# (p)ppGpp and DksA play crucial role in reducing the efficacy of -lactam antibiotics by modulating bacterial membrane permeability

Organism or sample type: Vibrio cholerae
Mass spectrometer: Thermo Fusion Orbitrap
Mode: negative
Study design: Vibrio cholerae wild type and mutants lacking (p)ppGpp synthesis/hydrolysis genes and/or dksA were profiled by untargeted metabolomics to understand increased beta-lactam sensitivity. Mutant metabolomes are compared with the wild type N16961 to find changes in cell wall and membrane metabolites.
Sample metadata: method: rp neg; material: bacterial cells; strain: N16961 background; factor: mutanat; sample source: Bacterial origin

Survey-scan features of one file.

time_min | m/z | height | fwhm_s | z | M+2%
6.96 | 163.9287 | 3.5e3 | 11 | - | -
6.99 | 299.9311 | 3.8e3 | 35 | - | -
6.99 | 322.8933 | 3.7e3 | 9 | - | -
6.99 | 200.9195 | 3.3e3 | 16 | - | -
6.99 | 330.8708 | 3.3e3 | 9 | - | -
7.02 | 232.0286 | 9.3e3 | 7 | - | -
7.02 | 276.9240 | 6.4e3 | 168 | - | -
7.02 | 142.9961 | 5.0e3 | 43 | - | -
7.02 | 321.9044 | 4.6e3 | 41 | - | -
7.02 | 365.8838 | 4.3e3 | 9 | - | -
7.02 | 124.0403 | 4.2e3 | 19 | - | -
7.02 | 528.8434 | 3.6e3 | 18 | - | -
7.02 | 330.9208 | 3.3e3 | 19 | - | -
7.05 | 280.9385 | 7.1e3 | 67 | - | -
7.05 | 151.0399 | 4.6e3 | 12 | - | -
7.05 | 644.8510 | 4.3e3 | 16 | - | -
7.05 | 403.8787 | 4.0e3 | 28 | - | -
7.05 | 68.9955 | 2.7e3 | 12 | - | -
7.08 | 165.0192 | 2.4e4 | 14 | - | -
7.08 | 92.0076 | 1.1e4 | 160 | - | -
7.08 | 456.8615 | 4.8e3 | 9 | - | -
7.11 | 212.9792 | 1.3e4 | 67 | - | -
7.11 | 433.8370 | 4.5e3 | 16 | - | -
7.11 | 566.9035 | 3.4e3 | 12 | - | -
7.14 | 417.8999 | 4.0e3 | 34 | - | -
7.14 | 102.9332 | 2.6e3 | 16 | - | -
7.17 | 168.9893 | 2.5e4 | 106 | - | -
7.17 | 376.2188 | 2.2e4 | 7 | - | -
7.17 | 207.0121 | 2.1e4 | 11 | - | -
7.17 | 91.2350 | 5.6e3 | 11 | - | -
7.17 | 146.9828 | 5.6e3 | 21 | - | -
7.17 | 452.8502 | 3.9e3 | 18 | - | -
7.17 | 159.9862 | 3.6e3 | 18 | - | -
7.17 | 126.8809 | 3.3e3 | 23 | - | -
7.20 | 233.1548 | 1.2e4 | 284 | - | -
7.20 | 114.9896 | 8.2e3 | 19 | - | -
7.20 | 598.8542 | 4.7e3 | 97 | - | -
7.20 | 146.9437 | 3.2e3 | 39 | - | -
7.22 | 380.1805 | 1.9e4 | 7 | - | -
7.22 | 174.8289 | 5.9e3 | 32 | - | -
